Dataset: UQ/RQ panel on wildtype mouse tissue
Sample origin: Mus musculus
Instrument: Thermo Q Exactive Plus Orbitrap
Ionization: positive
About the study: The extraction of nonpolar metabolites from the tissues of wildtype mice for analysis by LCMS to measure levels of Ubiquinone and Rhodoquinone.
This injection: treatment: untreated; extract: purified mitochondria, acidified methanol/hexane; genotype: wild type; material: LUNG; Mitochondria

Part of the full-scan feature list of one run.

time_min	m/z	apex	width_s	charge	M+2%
5.14	862.773	3.5e4	18	1	57
5.14	885.729	3.3e4	6	-	-
5.14	913.221	2.6e4	4	2	-
5.14	853.749	2.3e4	6	-	-
5.14	815.676	2.2e4	4	-	-
5.14	918.698	2.1e4	3	-	-
5.14	874.787	2.0e4	10	-	-
5.14	936.729	1.9e4	13	-	-
5.14	715.609	1.8e4	3	-	-
5.14	711.634	1.8e4	7	-	-
5.14	723.672	1.7e4	13	-	-
5.14	949.751	1.4e4	6	-	-
5.14	863.630	1.4e4	6	-	-
5.14	775.450	1.4e4	19	-	-
5.15	919.718	4.7e4	37	1	84
5.15	899.751	2.7e4	14	-	-
5.15	710.641	2.5e4	4	-	-
5.15	854.743	2.4e4	18	-	-
5.15	635.562	2.4e4	3	-	-
5.15	874.801	2.2e4	12	-	-
5.15	757.688	2.2e4	9	-	-
5.15	840.698	2.0e4	9	-	-
5.15	754.664	2.0e4	8	-	-
5.15	810.714	1.7e4	18	-	-
5.15	617.468	1.6e4	12	-	-
5.15	729.546	1.5e4	5	-	-
5.15	957.762	1.5e4	4	-	-
5.16	668.655	6.1e4	2	-	-
5.16	688.646	4.1e4	4	1	52
5.16	923.762	3.5e4	9	-	-
5.16	922.736	3.4e4	14	-	-
5.16	726.455	3.3e4	9	1	-
5.16	966.756	3.2e4	7	-	-
5.16	752.703	2.0e4	22	-	-
5.16	767.533	1.9e4	10	-	-
5.16	749.546	1.8e4	10	-	-
5.17	669.539	4.5e4	5	-	-
5.17	707.676	2.0e4	6	-	-
5.17	695.554	1.7e4	6	-	-
5.18	641.587	4.6e4	8	1	-
5.18	883.681	3.1e4	4	-	-
5.18	922.715	2.9e4	7	-	-
5.18	687.553	2.5e4	6	-	-
5.18	967.779	2.4e4	4	-	-
5.18	907.674	2.3e4	7	-	-
5.18	781.691	1.8e4	2	-	-
5.19	958.754	4.3e4	5	1	-
5.19	941.738	3.9e4	6	-	-
5.19	682.607	3.6e4	4	-	-
5.19	751.524	3.1e4	13	-	-
5.19	839.680	3.1e4	5	-	-
5.19	669.646	2.7e4	9	-	-
5.19	643.610	2.5e4	6	-	-
5.19	703.532	2.0e4	7	-	-
5.19	711.645	2.0e4	7	-	-
5.19	942.241	1.8e4	7	-	-
5.20	992.758	3.9e4	5	-	-
5.20	886.751	3.9e4	10	1	-
5.20	888.774	3.8e4	11	-	-
5.20	913.746	3.7e4	12	-	-
5.20	881.654	2.9e4	4	-	-
5.20	834.737	2.8e4	6	-	-
5.20	935.697	2.8e4	5	-	-
5.20	750.728	2.7e4	9	-	-
5.20	754.675	2.4e4	5	-	-
5.20	704.519	2.3e4	78	-	-
5.20	783.702	2.2e4	6	-	-
5.20	972.743	2.2e4	3	-	-
5.20	746.697	2.2e4	4	-	-
5.20	800.670	2.0e4	6	-	-
5.20	673.628	1.9e4	7	-	-
5.20	747.695	1.9e4	7	-	-
5.20	770.645	1.8e4	10	-	-
5.20	863.771	1.5e4	4	-	-
5.20	763.553	1.4e4	4	-	-
5.20	660.612	1.4e4	9	-	-
5.21	826.673	4.0e4	7	-	-
5.21	992.769	3.7e4	5	1	-
5.21	879.765	2.4e4	19	-	-
5.21	792.579	2.3e4	9	-	-
5.21	811.719	2.3e4	7	-	-
5.21	890.784	1.9e4	10	-	-
5.21	657.593	1.9e4	6	-	-
5.21	679.674	1.8e4	12	-	-
5.21	697.650	1.7e4	6	-	-
5.21	714.643	1.6e4	12	-	-
5.22	914.776	3.4e4	8	-	-
5.22	713.653	3.3e4	6	-	-
5.22	860.745	3.0e4	14	-	-
5.22	692.657	2.4e4	6	-	-
5.22	683.636	1.9e4	2	-	-
5.22	697.660	1.7e4	8	1	-
5.23	755.682	3.0e4	25	-	-
5.23	891.685	2.8e4	16	-	-
5.23	808.719	2.7e4	12	-	-
5.23	764.714	2.3e4	5	-	-
5.23	782.702	2.2e4	15	-	-
5.23	900.772	2.0e4	4	-	-
5.23	931.709	1.9e4	9	-	-
5.23	691.661	1.9e4	14	-	-
5.23	940.788	1.9e4	2	-	-
5.23	715.644	1.8e4	6	-	-
5.23	767.686	1.8e4	6	-	-
5.23	971.257	1.5e4	7	-	-
5.24	662.649	4.7e4	9	-	-
5.24	970.760	4.5e4	11	1	-
5.24	799.649	3.5e4	6	1	-
5.24	794.703	3.3e4	4	-	-
5.24	916.734	3.2e4	4	-	-
5.24	708.669	2.9e4	10	-	-
5.24	935.692	2.5e4	8	-	-
5.24	699.631	2.5e4	6	-	-
5.24	850.782	2.5e4	12	-	-
5.24	865.691	2.4e4	4	-	-
5.24	932.801	2.2e4	12	-	-
5.24	757.671	2.1e4	6	-	-
5.24	844.682	2.1e4	5	-	-
5.24	788.603	1.9e4	2	-	-
5.24	861.736	1.6e4	7	-	-
5.24	719.537	1.6e4	17	-	-
5.25	911.726	5.8e4	15	1	-
5.25	906.792	3.7e4	6	-	-
5.25	663.642	2.8e4	9	-	-
5.25	783.693	2.3e4	7	-	-
5.25	789.617	2.2e4	7	-	-
5.25	784.690	2.1e4	12	-	-
5.25	785.667	1.8e4	4	-	-
5.25	820.749	1.8e4	7	-	-
5.25	762.704	1.7e4	6	-	-
5.25	790.590	1.7e4	12	-	-
5.25	729.624	1.7e4	4	-	-
5.25	649.439	1.6e4	5	-	-
5.26	773.622	3.0e4	4	-	-
5.26	769.681	2.9e4	9	-	-
5.26	792.587	2.3e4	7	-	-
5.26	778.729	2.2e4	6	-	-
5.26	881.758	2.0e4	9	-	-
5.26	964.714	1.4e4	4	-	-
5.28	843.683	3.4e4	7	-	-
5.28	880.771	2.7e4	20	-	-
5.28	929.722	2.1e4	4	-	-
5.28	927.735	2.0e4	4	-	-
5.28	789.603	1.8e4	4	-	-
5.28	776.724	1.5e4	6	-	-
5.28	876.785	1.4e4	5	-	-
5.29	812.698	4.5e4	7	1	-
5.29	817.650	2.5e4	5	-	-
5.29	973.760	2.2e4	8	1	-
5.29	818.639	1.8e4	4	-	-
5.29	977.725	1.7e4	4	-	-
5.29	903.704	1.5e4	17	-	-
5.30	658.614	4.8e4	8	1	-
5.30	943.757	4.5e4	12	-	-
5.30	786.694	3.2e4	4	-	-
5.30	713.644	2.9e4	12	1	-
5.30	872.752	2.5e4	7	-	-
5.30	796.693	2.1e4	2	-	-
5.30	900.794	1.7e4	4	-	-
5.31	944.751	5.6e4	11	1	-
5.31	678.678	5.1e4	20	1	-
5.31	750.526	4.4e4	45	-	-
5.31	634.627	3.9e4	6	1	-
5.31	892.693	3.2e4	3	-	-
5.31	947.717	3.0e4	14	1	-
5.31	683.553	2.4e4	4	1	-
5.31	850.266	2.0e4	4	1	-
5.31	848.275	1.8e4	4	-	-
5.31	729.636	1.7e4	4	-	-
5.31	744.585	1.6e4	7	-	-
5.32	656.615	4.1e4	4	1	-
5.32	726.459	3.8e4	48	-	-
5.32	734.707	2.6e4	17	-	-
5.32	604.618	2.4e4	5	-	-
5.32	631.630	2.2e4	4	-	-
5.32	702.660	2.0e4	6	-	-
5.32	671.593	1.6e4	8	-	-
5.33	814.683	3.8e4	5	1	-
5.33	600.584	3.1e4	3	1	-
5.33	748.550	2.5e4	9	-	-
5.33	778.738	2.2e4	5	1	-
5.33	722.692	1.9e4	9	-	-
5.33	938.287	1.8e4	4	1	80
5.33	955.749	1.5e4	7	-	-
5.34	853.751	2.3e4	5	-	-
5.34	836.583	2.3e4	20	-	-
5.34	687.410	2.3e4	38	-	-
5.34	725.647	2.0e4	6	-	-
5.34	817.686	1.4e4	9	-	-
5.34	900.774	1.4e4	5	-	-
5.35	739.673	2.1e4	17	-	-
5.35	852.742	1.9e4	18	-	-
5.35	697.651	1.5e4	3	-	-
5.35	804.263	1.4e4	3	-	-
5.36	610.612	5.5e4	12	-	-
5.36	885.699	3.8e4	14	-	-
5.36	720.691	3.4e4	7	-	-
5.36	669.426	2.8e4	13	-	-
5.36	798.690	2.5e4	9	-	-
5.36	792.578	2.4e4	7	-	-
5.36	874.786	1.9e4	7	-	-
5.36	902.692	1.6e4	6	-	-
5.36	804.738	1.5e4	25	1	-
5.36	803.632	1.4e4	9	-	-
5.37	864.777	4.9e4	15	-	-
5.37	666.698	4.4e4	4	-	-
5.37	817.455	4.0e4	25	1	-
5.37	688.520	3.6e4	15	-	-
5.37	680.653	3.1e4	18	-	-
5.37	748.707	3.1e4	14	-	-
5.37	924.767	3.0e4	18	1	-
5.37	750.719	3.0e4	11	-	-
5.37	753.509	2.6e4	24	1	-
5.37	713.445	2.6e4	26	1	-
5.37	853.740	2.5e4	4	-	-
5.37	760.568	2.4e4	19	-	-
5.37	835.568	2.4e4	17	-	-
5.37	829.724	2.3e4	5	-	-
5.37	667.684	2.1e4	12	-	-
5.37	706.693	2.1e4	4	-	-
5.37	776.734	2.1e4	17	-	-
5.37	736.663	2.0e4	3	-	-
5.37	819.604	1.9e4	7	-	-
5.37	757.682	1.9e4	6	1	-
5.37	661.496	1.8e4	15	-	-
5.37	879.616	1.8e4	5	1	-
5.37	719.548	1.6e4	17	-	-
5.37	707.480	1.5e4	13	-	-
5.37	743.431	1.5e4	25	1	-
5.37	837.594	1.5e4	14	-	-
5.37	758.574	1.5e4	8	-	-
5.37	735.529	1.5e4	5	-	-
5.37	702.175	1.4e4	11	-	-
5.37	671.600	1.4e4	5	-	-
5.38	921.732	5.7e4	14	-	-
5.38	732.541	2.9e4	15	-	-
5.38	848.787	2.8e4	35	-	-
5.38	788.595	2.3e4	10	-	-
5.38	806.761	2.3e4	7	-	-
5.38	940.808	2.2e4	6	-	-
5.38	797.707	1.9e4	9	-	-
5.38	737.663	1.6e4	6	-	-
5.38	861.618	1.4e4	4	-	-
5.39	897.732	5.6e4	29	-	-
5.39	890.790	5.2e4	13	-	-
5.39	920.713	3.2e4	6	-	-
5.39	935.708	2.4e4	28	-	-
5.39	978.713	2.2e4	5	1	-
5.39	629.501	2.1e4	68	-	-
5.39	778.751	2.1e4	6	-	-
5.39	622.616	1.9e4	8	-	-
5.39	792.736	1.8e4	14	-	-
5.39	851.757	1.7e4	11	-	-
5.39	693.460	1.7e4	9	-	-
5.39	612.507	1.7e4	39	-	-
5.39	641.479	1.6e4	12	-	-
5.39	738.668	1.5e4	6	-	-
5.40	980.737	4.8e4	5	1	-
5.40	840.711	3.9e4	17	-	-
5.40	839.665	3.8e4	6	-	-
5.40	957.661	3.5e4	5	-	-
5.40	748.563	3.1e4	5	-	-
5.40	820.748	2.3e4	12	-	-
5.40	834.751	2.2e4	15	-	-
5.40	711.642	1.7e4	6	-	-
5.40	787.622	1.7e4	18	-	-
5.40	715.572	1.6e4	6	-	-
5.40	649.628	1.5e4	4	-	-
5.40	677.448	1.5e4	5	-	-
5.41	917.696	4.9e4	4	-	-
5.41	635.651	4.2e4	9	-	-
5.41	799.691	3.1e4	6	1	-
5.41	966.723	2.8e4	4	-	-
5.41	827.721	2.3e4	8	-	-
5.42	942.758	5.8e4	11	-	-
5.42	822.735	4.6e4	8	1	-
5.42	886.749	4.5e4	6	-	-
5.42	891.681	4.4e4	7	-	-
5.42	923.759	4.0e4	8	-	-
5.42	716.553	3.2e4	274	-	-
5.42	815.676	3.0e4	9	-	-
5.42	753.505	2.6e4	3	-	-
5.42	808.735	2.4e4	5	-	-
5.42	655.495	1.8e4	17	-	-
5.42	619.424	1.7e4	10	-	-
5.42	749.555	1.6e4	4	-	-
5.42	708.691	1.5e4	9	-	-
5.42	976.764	1.4e4	10	-	-
5.42	902.816	1.4e4	4	-	-
5.43	876.818	2.5e4	10	-	-
5.43	856.761	2.3e4	9	-	-
5.43	661.512	2.0e4	6	-	-
5.43	755.668	2.0e4	10	-	-
5.43	766.707	1.8e4	15	-	-
5.43	746.691	1.7e4	12	-	-
5.43	783.697	1.7e4	6	-	-
5.43	736.680	1.6e4	4	-	-
5.43	936.720	1.5e4	10	-	-
5.43	933.703	1.4e4	14	-	-
5.43	977.740	1.4e4	4	-	-
5.44	881.654	5.7e4	3	1	-
5.44	841.697	4.6e4	31	-	-
5.44	621.445	4.6e4	119	-	-
5.44	658.642	4.4e4	6	1	28
5.44	986.793	2.8e4	5	1	-
5.44	884.695	2.8e4	13	-	-
5.44	806.744	2.1e4	3	-	-
5.44	749.715	1.7e4	25	-	-
5.45	909.689	5.3e4	9	1	-
5.45	911.711	4.1e4	17	-	-
5.45	836.739	4.0e4	11	-	-
5.45	883.678	4.0e4	6	-	-
5.45	922.744	3.5e4	7	-	-
5.45	635.465	3.2e4	18	-	-
5.45	697.562	3.0e4	6	1	-
5.45	994.784	2.9e4	6	-	-
5.45	792.592	2.4e4	7	-	-
5.45	907.656	2.2e4	10	-	-
5.45	776.566	2.1e4	5	-	-
5.45	900.781	2.0e4	2	-	-
5.45	774.585	1.6e4	20	-	-
5.46	855.753	3.6e4	15	-	-
5.46	916.809	3.4e4	8	-	-
5.46	975.748	3.2e4	10	-	-
5.46	750.707	2.6e4	14	-	-
5.46	751.520	2.5e4	5	-	-
5.46	788.610	2.3e4	18	-	-
5.46	797.540	2.2e4	11	1	-
5.46	899.737	2.2e4	3	-	-
5.46	811.726	2.1e4	10	-	-
5.46	849.777	1.4e4	17	-	-
5.47	608.641	6.0e4	4	-	-
5.47	989.697	5.9e4	5	1	-
5.47	742.532	3.3e4	3	-	-
5.47	829.740	2.4e4	8	-	-
5.47	775.566	2.4e4	15	-	-
5.47	828.717	2.3e4	17	-	-
5.47	688.622	2.2e4	5	-	-
5.47	859.678	2.0e4	8	-	-
5.47	801.489	2.0e4	4	-	-
5.47	692.690	1.6e4	4	1	-
5.47	906.813	1.4e4	7	-	-
5.47	661.643	1.4e4	20	-	-
5.48	914.795	4.2e4	7	-	-
5.48	743.535	3.4e4	9	-	-
5.48	746.551	2.8e4	9	-	-
5.48	838.755	2.2e4	9	-	-
5.48	802.486	2.0e4	4	1	-
5.48	996.800	1.9e4	10	1	-
5.48	736.687	1.5e4	13	-	-
5.48	826.724	1.4e4	7	-	-
5.49	982.278	5.9e4	41	1	-
5.49	694.674	3.3e4	8	1	-
5.49	688.508	2.8e4	7	-	-
5.49	751.528	2.5e4	9	-	-
5.49	837.753	2.4e4	10	-	-
5.49	745.537	2.1e4	4	-	-
5.49	695.695	2.0e4	4	-	-
5.49	976.745	1.8e4	4	-	-
5.49	900.756	1.7e4	3	-	-
5.49	882.784	1.6e4	5	-	-
5.49	754.539	1.6e4	8	-	-
5.49	674.510	1.5e4	31	-	-
5.50	866.722	4.8e4	10	-	-
5.50	972.776	4.4e4	10	-	-
5.50	977.716	3.1e4	7	-	-
5.50	929.747	2.4e4	15	-	-
5.50	850.795	2.3e4	6	-	-
5.50	872.715	2.2e4	4	-	-
5.50	836.582	2.0e4	22	-	-
5.50	942.806	1.6e4	5	-	-
5.50	745.663	1.6e4	6	-	-
5.50	993.697	1.6e4	9	-	-
5.50	854.585	1.6e4	23	-	-
5.50	978.733	1.5e4	7	-	-
5.50	650.868	1.4e4	4	-	-
5.50	677.480	1.4e4	6	-	-
5.51	600.471	4.7e4	291	-	-
5.51	939.671	4.5e4	5	1	-
5.51	913.694	3.3e4	6	-	-
5.51	710.506	3.0e4	9	-	-
5.51	601.458	2.9e4	8	1	-
5.51	810.552	2.8e4	31	1	-
5.51	669.423	2.8e4	14	-	-
5.51	738.545	2.7e4	15	-	-
5.51	792.585	2.7e4	7	-	-
5.51	926.768	2.4e4	13	-	-
5.51	791.557	2.3e4	37	-	-
5.51	940.697	2.2e4	4	-	-
5.51	797.721	2.2e4	4	-	-
5.51	863.611	1.9e4	10	-	-
5.51	656.514	1.9e4	20	-	-
5.51	829.725	1.9e4	12	-	-
5.51	879.584	1.9e4	7	-	-
5.51	769.690	1.8e4	4	-	-
5.51	792.758	1.8e4	8	-	-
5.51	747.535	1.6e4	28	-	-
5.51	964.706	1.6e4	6	-	-
5.51	955.796	1.5e4	5	-	-
5.52	897.710	6.2e4	5	-	-
5.52	949.728	5.3e4	6	1	-
